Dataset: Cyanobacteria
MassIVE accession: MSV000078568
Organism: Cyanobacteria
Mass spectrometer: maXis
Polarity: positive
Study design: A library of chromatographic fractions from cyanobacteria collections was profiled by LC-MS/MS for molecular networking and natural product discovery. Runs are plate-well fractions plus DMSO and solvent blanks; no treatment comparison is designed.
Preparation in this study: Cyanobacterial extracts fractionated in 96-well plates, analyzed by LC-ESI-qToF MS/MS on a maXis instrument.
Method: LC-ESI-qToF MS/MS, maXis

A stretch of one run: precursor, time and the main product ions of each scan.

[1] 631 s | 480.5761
m/z: 125.057 134.087 198.890 226.953 242.919 243.278 249.150 256.292 268.815 276.944 282.309 284.816 303.198 342.869 344.796 352.900 369.795 371.178 408.288 413.264 430.905 433.143 436.268 441.300 450.247 456.336 477.303 477.373
rel_int: 32.8 32.1 39.4 100.0 30.7 29.9 34.3 29.9 32.1 29.9 29.9 38.7 29.9 30.7 32.8 43.0 48.2 31.4 31.4 62.8 55.5 29.2 35.0 34.3 36.5 33.6 29.2 29.2

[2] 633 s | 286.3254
m/z: 97.100 113.117 142.950 233.903 245.880 266.281 282.049 284.294
rel_int: 9.4 8.7 9.1 11.5 10.5 8.2 8.7 100.0

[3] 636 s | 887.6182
m/z: 158.965 226.951 430.922 444.868 476.220 477.223 494.557 503.247 521.215 531.239 532.242 536.244 548.242 549.251 550.253 559.233 560.240 563.255 590.252 591.260 592.264 593.273 607.258 608.264 609.271 610.275 611.277 821.644
rel_int: 3.1 13.5 3.3 2.7 2.9 2.6 3.7 6.9 2.7 8.0 5.4 5.1 11.7 24.4 9.7 4.2 5.3 3.4 5.1 30.1 13.5 2.9 3.1 25.8 100.0 34.1 7.6 2.6

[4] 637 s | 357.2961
m/z: 107.964 312.344 314.188 316.195 355.234 355.276 355.654
rel_int: 91.1 82.1 67.9 64.3 62.5 100.0 64.3

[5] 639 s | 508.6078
m/z: 90.977 158.962 184.890 226.952 242.234 256.256 284.296 306.893 371.160 374.877 414.786 441.288 464.508 471.117 489.803 490.588 505.753 506.562
rel_int: 64.9 48.6 39.2 93.2 55.4 47.3 62.2 40.5 48.6 63.5 36.5 50.0 40.5 100.0 32.4 54.1 58.1 41.9

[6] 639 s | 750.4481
m/z: 158.964 216.920 226.949 252.881 328.200 378.892 382.857 388.851 402.849 430.926 446.887 456.831 653.347 685.425 694.350 702.097 702.873 709.261 709.379 709.484 710.386 711.378 712.382 713.375 714.487 747.619 747.844 748.549
rel_int: 7.5 9.5 27.6 7.5 8.9 7.7 10.7 10.7 7.9 7.5 8.5 9.7 10.7 11.1 8.9 8.9 7.5 8.5 100.0 7.7 55.7 73.8 19.6 8.3 9.1 7.7 15.7 8.3

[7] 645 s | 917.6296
m/z: 226.953 479.245 480.252 495.567 501.233 519.239 535.256 547.222 551.266 552.272 553.271 554.287 565.243 579.264 580.240 580.270 606.257 607.255 608.260 621.267 639.281 640.294 641.294 677.339 749.788 771.555 830.576 831.580
rel_int: 21.3 6.6 4.8 4.1 5.2 5.8 4.2 7.9 100.0 56.0 20.2 6.1 4.8 12.5 5.7 4.7 5.3 9.0 9.3 7.3 14.4 14.6 5.1 4.3 4.2 5.1 7.4 13.7

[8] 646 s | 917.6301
m/z: 226.951 306.899 426.718 430.920 479.251 517.169 547.220 548.241 551.187 551.264 552.271 553.274 554.278 571.325 579.260 580.248 580.290 606.235 607.259 638.265 639.280 640.288 641.287 646.833 830.567 831.573 857.081 857.556
rel_int: 14.0 5.0 5.4 5.9 6.1 4.6 4.8 4.6 4.5 100.0 94.8 21.0 7.6 5.1 13.8 6.2 5.9 8.3 7.9 7.3 18.0 7.6 5.2 5.0 12.3 11.8 4.5 5.6

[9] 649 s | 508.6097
m/z: 168.005 184.881 205.045 218.924 226.957 235.127 240.240 249.156 270.323 282.282 286.336 302.146 306.892 308.902 354.135 371.157 393.942 441.301 442.301 453.789 469.784 472.744 478.099 500.338 505.315 505.403 506.434 506.553
rel_int: 51.6 44.1 38.7 39.8 52.7 44.1 47.3 48.4 43.0 43.0 44.1 42.0 40.9 40.9 44.1 45.2 39.8 100.0 44.1 46.2 40.9 45.2 39.8 42.0 39.8 39.8 39.8 87.1

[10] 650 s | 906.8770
m/z: 200.953 217.087 226.951 242.922 362.928 420.895 430.906 441.303 498.899 555.230 566.883 572.237 581.216 582.217 587.262 599.219 600.226 625.266 631.251 632.254 633.273 634.876 702.868 768.651 770.846 772.917 903.556 904.568
rel_int: 10.9 11.1 58.4 11.7 13.2 10.9 18.3 14.7 9.2 18.8 21.5 14.9 32.0 26.9 14.7 12.6 9.4 12.2 100.0 51.8 13.2 12.8 12.2 9.8 20.7 9.4 21.5 11.5

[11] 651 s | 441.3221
m/z: 179.870 226.959 235.123 238.903 242.283 302.854 303.901 306.897 315.149 324.781 344.155 372.159 411.812 438.500 439.139 439.276 439.500
rel_int: 16.7 17.9 17.5 16.3 14.7 14.7 15.9 10.8 10.0 14.3 16.3 17.5 15.5 82.9 19.5 15.5 100.0

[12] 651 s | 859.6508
m/z: 158.960 226.951 228.960 353.242 388.873 430.899 437.189 438.498 439.499 441.293 442.298 443.291 459.310 472.906 498.888 499.886 522.607 523.611 566.874 569.382 583.878 592.817 694.813 719.864 720.769 793.583 794.593 831.078
rel_int: 15.5 9.0 9.7 14.3 9.7 11.1 12.5 25.4 11.1 100.0 24.9 18.9 10.2 9.2 10.9 9.0 12.5 9.5 11.8 9.5 14.3 9.5 10.6 10.2 9.2 9.2 9.9 9.7
